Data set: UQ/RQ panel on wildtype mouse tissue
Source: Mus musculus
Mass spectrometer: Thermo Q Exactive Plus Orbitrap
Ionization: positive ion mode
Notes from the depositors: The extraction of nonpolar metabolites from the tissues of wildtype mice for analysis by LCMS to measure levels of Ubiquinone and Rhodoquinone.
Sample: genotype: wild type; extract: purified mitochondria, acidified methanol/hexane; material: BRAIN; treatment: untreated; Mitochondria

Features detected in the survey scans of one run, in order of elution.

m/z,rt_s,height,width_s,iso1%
808.675,373,5.3e4,4,62
638.648,373,3.5e4,37,-
953.781,373,2.7e4,7,71
977.748,374,2.7e4,7,81
937.724,374,2.2e4,7,66
922.792,375,8.7e4,7,-
927.760,375,3.4e4,12,-
873.763,375,2.7e4,4,-
884.766,376,2.6e4,14,-
601.441,377,2.8e4,4,-
907.644,377,2.8e4,35,-
710.503,377,2.4e4,63,-
723.522,379,3.0e4,16,-
746.567,379,2.4e4,22,-
920.687,380,2.5e4,14,-
902.657,381,6.4e4,5,-
604.608,381,4.8e4,10,38
748.546,381,3.3e4,52,-
790.459,381,2.8e4,2,-
903.677,381,2.8e4,3,54
901.640,382,8.2e4,5,-
614.489,382,2.9e4,4,-
909.764,382,2.7e4,6,56
808.577,382,2.5e4,46,-
614.481,384,2.9e4,4,-
840.567,384,2.6e4,49,-
948.805,386,1.1e5,6,64
969.727,386,2.6e4,5,78
953.758,386,2.6e4,4,71
601.453,386,2.6e4,4,-
664.704,386,2.5e4,7,-
950.816,387,7.0e4,7,51
750.521,387,2.5e4,7,-
790.598,387,2.3e4,6,-
985.697,387,2.7e4,5,74
876.657,387,2.4e4,13,-
604.524,388,3.0e4,51,-
614.489,388,2.9e4,8,-
732.545,388,2.7e4,4,-
605.617,388,2.4e4,35,-
804.779,389,3.0e4,4,50
791.549,390,3.0e4,17,-
863.612,390,2.4e4,17,-
901.731,390,7.4e4,7,-
832.635,390,2.3e4,4,-
610.610,391,8.8e4,7,43
917.698,391,6.4e4,9,-
604.604,391,4.8e4,9,-
734.741,391,4.7e4,9,63
918.683,391,3.9e4,9,-
926.816,391,3.8e4,9,-
811.575,391,2.8e4,16,-
868.695,391,2.8e4,3,-
717.712,391,2.3e4,8,50
902.709,392,4.4e4,7,-
961.693,392,2.8e4,9,-
642.513,392,3.7e4,18,50
919.707,393,1.1e5,10,72
905.754,393,2.6e4,10,-
686.210,394,2.3e4,30,-
851.711,394,8.0e4,7,70
909.677,394,2.9e4,11,-
746.563,394,2.6e4,8,-
962.703,394,2.3e4,11,79
867.680,395,7.2e4,9,62
841.681,395,5.4e4,7,53
935.692,395,3.6e4,9,65
842.680,395,3.4e4,9,46
840.699,395,3.6e4,6,-
820.743,396,8.5e4,9,59
825.697,397,4.9e4,10,57
799.684,397,2.2e4,5,-
794.601,398,2.3e4,23,-
794.742,398,3.2e4,7,64
610.617,400,6.9e4,13,40
771.639,400,4.4e4,13,58
746.566,400,2.5e4,7,-
601.453,402,2.5e4,23,-
613.624,403,7.4e4,4,-
604.606,403,4.6e4,4,-
897.739,403,2.7e4,5,-
714.589,405,4.7e4,9,47
791.554,405,2.4e4,6,-
818.459,406,2.5e4,12,-
687.387,406,2.3e4,23,-
666.607,407,8.8e4,6,-
820.607,407,2.6e4,5,-
900.789,408,3.0e4,14,-
665.591,408,3.0e4,12,-
748.543,408,2.9e4,18,-
742.623,408,3.3e4,18,-
611.596,410,5.2e4,8,-
860.786,410,2.9e4,5,-
613.553,410,2.8e4,3,-
854.575,411,2.6e4,35,-
750.519,412,2.3e4,30,-
613.610,413,6.7e4,12,-
604.611,413,4.2e4,25,-
929.724,413,3.1e4,4,81
897.730,413,3.0e4,6,-
834.764,413,2.7e4,9,66
947.746,413,2.3e4,11,-
611.579,413,6.5e4,4,-
952.303,413,3.0e4,7,92
808.741,413,2.3e4,9,66
692.617,414,5.5e4,21,-
642.606,416,4.2e4,26,-
787.594,416,2.3e4,7,-
693.625,416,2.3e4,25,-
626.575,416,4.0e4,25,50
880.602,416,2.5e4,33,-
636.589,419,1.0e5,39,46
608.603,419,3.7e4,39,-
955.775,419,2.9e4,9,72
602.588,419,2.3e4,26,-
654.607,419,7.0e4,42,-
950.824,420,8.5e4,7,68
934.890,420,2.7e4,43,70
972.749,420,2.4e4,11,53
971.751,420,2.4e4,6,-
645.495,420,2.2e4,16,-
609.597,421,2.7e4,17,-
753.514,422,3.5e4,206,-
791.556,422,3.1e4,5,-
819.604,422,2.7e4,55,-
879.607,422,2.5e4,4,-
928.847,422,2.5e4,10,-
605.610,422,2.4e4,9,-
924.805,422,8.3e4,9,76
923.764,422,3.3e4,5,-
655.610,422,3.2e4,41,-
794.604,422,2.9e4,6,-
642.507,422,2.8e4,19,-
864.635,422,2.2e4,12,-
722.505,423,6.9e4,251,51
748.546,423,3.4e4,92,50
662.608,423,3.4e4,42,-
945.727,423,3.3e4,8,93
811.570,423,2.5e4,22,-
601.441,423,2.4e4,4,-
858.667,423,2.3e4,55,-
775.577,423,2.2e4,16,-
921.729,424,9.7e4,10,75
964.715,424,3.6e4,14,71
931.761,424,3.6e4,12,-
963.721,424,3.0e4,10,-
930.742,424,2.3e4,7,-
645.491,424,2.3e4,18,-
907.793,424,2.2e4,7,-
929.753,424,3.8e4,7,-
737.551,424,3.5e4,201,-
902.826,425,7.4e4,9,35
850.801,425,2.4e4,4,-
937.702,427,4.1e4,10,72
939.687,427,2.5e4,7,-
744.583,427,2.4e4,61,48
686.209,427,2.2e4,25,-
861.498,427,2.3e4,66,-
746.564,427,2.3e4,91,-
818.457,427,2.3e4,26,-
796.526,428,4.3e4,135,56
911.683,428,3.7e4,10,67
669.419,428,3.0e4,42,-
687.401,428,2.6e4,10,-
788.895,428,2.4e4,120,-
767.528,429,2.3e4,10,-
869.697,430,8.8e4,10,65
827.711,430,5.6e4,8,72
843.691,430,4.4e4,9,45
863.619,430,2.6e4,28,-
923.769,430,2.5e4,6,-
687.386,430,2.4e4,25,-
885.682,430,2.3e4,14,-
850.792,430,4.8e4,8,42
822.760,431,7.9e4,9,55
642.502,432,2.9e4,12,-
907.636,432,2.4e4,14,-
814.660,433,2.7e4,29,51
601.451,433,2.6e4,13,-
811.561,433,2.2e4,14,-
832.629,434,2.5e4,31,-
791.548,434,3.1e4,70,-
863.630,434,2.5e4,16,-
714.646,435,2.9e4,7,43
605.614,437,2.2e4,17,-
879.616,438,5.6e4,7,-
609.602,438,2.3e4,12,-
811.576,438,2.3e4,6,-
790.588,438,2.4e4,60,-
776.785,439,3.2e4,10,62
750.522,440,2.5e4,52,-
637.596,443,4.3e4,14,-
863.614,443,2.4e4,9,-
907.648,444,2.3e4,9,-
601.453,446,2.8e4,21,-
862.789,446,2.3e4,11,72
694.634,448,8.7e4,43,52
624.598,448,4.2e4,44,-
920.695,450,2.6e4,31,-
608.614,450,2.6e4,4,-
858.678,450,2.3e4,7,-
923.620,450,2.2e4,16,60
613.615,451,9.9e4,72,-
682.635,451,8.0e4,32,-
698.658,451,7.6e4,23,-
665.628,451,6.7e4,31,-
611.615,451,4.0e4,38,-
819.603,451,3.2e4,60,-
907.637,451,2.8e4,8,-
602.591,451,2.6e4,38,-
761.589,451,2.5e4,95,74
869.705,451,2.5e4,22,-
645.498,451,2.2e4,4,-
619.627,451,2.2e4,39,-
967.651,451,2.2e4,11,-
683.639,453,3.6e4,31,-
808.577,453,2.4e4,14,-
652.629,454,5.3e4,33,-
648.632,454,4.0e4,44,-
804.609,455,2.2e4,46,-
858.670,456,2.3e4,12,-
631.630,456,1.1e5,48,-
920.706,456,2.6e4,6,-
653.633,457,2.4e4,31,-
713.452,459,2.2e4,5,-
601.452,460,2.3e4,4,55
928.854,461,2.4e4,10,68
604.606,462,6.5e4,59,42
836.592,462,4.3e4,117,-
900.746,462,3.2e4,4,50
879.636,462,1.1e5,27,69
814.659,462,2.6e4,46,-
687.387,462,2.4e4,23,-
923.758,463,7.5e4,12,58
965.727,463,3.2e4,14,69
907.782,464,6.8e4,10,75
774.588,465,2.3e4,26,-
881.770,466,1.1e5,10,61
897.732,466,9.3e4,12,-
899.748,466,2.9e4,10,-
941.712,467,2.2e4,14,-
939.711,467,2.6e4,13,-
898.747,468,5.8e4,13,-
713.445,468,2.6e4,88,-
610.617,469,5.9e4,4,-
601.444,470,2.7e4,13,-
852.809,470,2.3e4,12,-
855.744,470,7.3e4,11,-
811.579,471,2.3e4,13,-
871.718,472,5.6e4,11,61
913.703,472,2.4e4,10,-
856.747,472,4.2e4,10,37
923.770,472,2.5e4,10,-
832.638,474,2.5e4,20,-
789.628,474,2.4e4,25,-
794.605,476,3.0e4,55,-
864.642,476,2.2e4,10,47
638.641,478,3.1e4,9,-
824.776,480,4.3e4,9,61
829.733,480,2.5e4,9,-
611.626,481,3.1e4,7,-
863.623,481,2.8e4,34,-
791.548,481,2.8e4,12,-
922.728,481,2.5e4,22,-
790.584,481,2.3e4,2,-
900.745,481,2.2e4,3,72
920.697,481,2.6e4,12,-
686.532,481,2.4e4,3,-
790.590,483,2.7e4,13,-
818.457,484,2.2e4,2,-
686.402,484,5.1e4,4,-
774.574,484,2.4e4,2,-
907.640,485,2.4e4,12,61
645.488,485,2.4e4,16,-
686.541,485,3.0e4,3,-
686.392,486,4.6e4,1,44
686.530,486,2.4e4,1,-
610.625,487,7.5e4,22,-
811.581,487,2.8e4,15,-
750.521,487,2.4e4,17,-
686.399,487,4.9e4,4,-
776.579,487,3.1e4,177,-
774.446,487,2.9e4,10,-
880.615,487,3.0e4,15,-
808.576,487,2.6e4,29,-
767.535,487,2.5e4,69,-
919.720,487,2.3e4,3,-
818.461,487,2.3e4,3,-
710.501,487,2.2e4,23,-
611.615,488,3.3e4,2,-
819.597,489,2.4e4,1,-
919.712,489,2.5e4,4,-
645.490,489,2.3e4,5,-
702.540,490,2.4e4,3,-
611.629,490,3.2e4,5,-
774.584,490,2.5e4,3,-
879.616,491,3.6e4,2,-
796.526,492,3.8e4,9,-
744.584,492,2.2e4,27,-
601.449,493,2.8e4,9,40
879.607,493,3.7e4,26,-
638.648,493,3.5e4,25,49
611.617,493,3.1e4,4,-
811.577,493,2.7e4,2,-
791.547,494,3.1e4,9,-
601.458,494,2.6e4,1,-
920.702,494,2.6e4,12,-
645.496,494,2.3e4,2,-
604.524,495,3.0e4,46,-
858.678,496,2.3e4,3,40
864.624,496,2.2e4,3,-
797.526,496,2.2e4,19,-
611.631,496,3.5e4,5,-
669.426,496,3.0e4,58,-
790.596,496,2.4e4,1,-
601.455,496,2.5e4,2,-
767.535,496,2.3e4,9,-
774.446,496,3.2e4,8,-
645.489,496,2.6e4,5,-
837.590,497,2.4e4,20,-
869.706,498,2.2e4,1,-
687.395,498,2.3e4,2,-
686.539,498,2.9e4,12,-
604.612,499,4.0e4,24,-
614.483,499,3.6e4,111,-
896.725,499,2.7e4,28,-
790.587,499,2.5e4,7,-
921.727,500,3.3e4,42,76
880.613,500,3.1e4,27,-
611.616,500,3.2e4,7,-
863.621,500,2.7e4,15,-
774.442,500,2.4e4,2,-
686.397,501,5.2e4,10,-
601.453,501,3.0e4,2,-
774.587,501,2.5e4,6,-
686.393,501,4.1e4,1,-
808.580,501,2.7e4,75,-
869.704,501,2.8e4,4,-
919.718,501,2.7e4,12,-
689.526,502,2.3e4,114,-
791.550,502,3.0e4,20,-
750.523,502,2.4e4,24,58
818.463,502,2.3e4,2,-
796.527,503,4.0e4,85,-
642.513,503,3.5e4,87,-
794.609,503,3.4e4,27,-
748.547,503,3.0e4,9,-
746.567,503,2.3e4,14,-
614.483,504,3.2e4,9,-
863.623,504,2.4e4,6,-
645.493,504,2.3e4,2,-
907.641,504,2.3e4,2,53
626.667,504,3.4e4,12,-
744.585,504,2.2e4,11,-
610.627,505,6.2e4,3,-
610.613,505,6.5e4,3,-
686.402,506,5.1e4,2,33
863.630,506,2.4e4,3,-
638.648,506,3.2e4,6,-
611.631,506,2.8e4,2,-
789.628,506,2.3e4,32,-
686.395,507,4.5e4,3,-
761.585,507,2.5e4,2,-
645.485,507,2.4e4,2,-
666.627,507,2.3e4,1,-
790.585,507,2.2e4,6,-
686.530,507,2.7e4,3,50
896.727,507,2.4e4,6,-
645.494,507,2.2e4,2,-
837.593,508,2.2e4,9,-
604.605,509,3.6e4,2,-
611.618,509,3.0e4,2,-
863.617,509,2.4e4,3,-
811.576,509,2.6e4,3,-
686.403,510,4.6e4,1,-
610.627,511,6.6e4,4,-
909.260,511,1.0e5,15,-
610.613,511,6.5e4,5,-
611.630,512,3.2e4,2,-
910.261,512,5.3e4,14,-
601.449,512,2.9e4,17,-
611.616,512,3.3e4,4,-
919.716,512,2.4e4,7,-
604.522,513,2.9e4,6,-
911.260,513,2.6e4,14,-
776.457,513,2.9e4,3,-
896.722,513,2.4e4,6,-
774.470,514,8.5e4,13,-
686.403,514,4.4e4,2,48
666.629,514,2.5e4,5,-
643.368,514,2.4e4,13,-
804.608,514,2.3e4,7,-
776.479,515,2.8e4,3,-
789.629,515,2.3e4,12,-
794.611,515,3.0e4,7,-
645.495,515,2.6e4,3,-
750.517,515,2.2e4,2,-
790.591,515,2.5e4,10,-
601.446,515,2.8e4,3,-
638.647,516,3.4e4,17,-
